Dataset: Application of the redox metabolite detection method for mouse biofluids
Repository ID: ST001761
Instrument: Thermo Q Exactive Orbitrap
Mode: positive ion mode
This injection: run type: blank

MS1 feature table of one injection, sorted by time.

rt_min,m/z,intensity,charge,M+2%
11.98,238.888,3.7e4,-,-
11.98,139.075,3.0e4,-,-
11.98,132.102,2.6e4,-,-
11.98,135.080,2.4e4,-,-
11.98,170.154,2.2e4,-,-
11.98,306.300,2.0e4,-,-
12.01,686.200,2.8e4,-,-
12.01,186.160,2.3e4,-,-
12.01,165.139,2.3e4,-,-
12.01,152.082,2.2e4,-,-
12.05,223.945,4.8e4,-,-
12.05,154.134,4.0e4,-,-
12.05,573.491,3.9e4,-,-
12.05,150.128,3.6e4,-,-
12.05,153.114,3.5e4,-,-
12.05,212.164,3.3e4,-,-
12.05,210.196,3.3e4,-,-
12.05,169.086,3.1e4,-,-
12.05,205.144,3.0e4,-,-
12.05,340.267,3.0e4,-,-
12.05,154.086,2.9e4,-,-
12.05,101.107,2.6e4,-,-
12.05,221.008,2.6e4,-,-
12.05,222.911,2.6e4,-,-
12.05,277.179,2.4e4,-,-
12.05,139.098,2.4e4,-,-
12.05,336.105,2.2e4,-,-
12.09,109.101,3.2e4,-,-
12.09,185.154,3.0e4,-,-
12.09,247.227,2.8e4,-,-
12.09,225.196,2.7e4,-,-
12.09,230.175,2.7e4,-,-
12.09,136.087,2.4e4,-,-
12.12,202.997,4.5e4,-,-
12.12,278.861,4.3e4,-,-
12.12,417.846,2.3e4,-,-
12.16,244.023,6.8e4,-,-
12.16,183.965,6.5e4,-,-
12.16,224.979,6.3e4,-,-
12.16,236.985,5.1e4,-,-
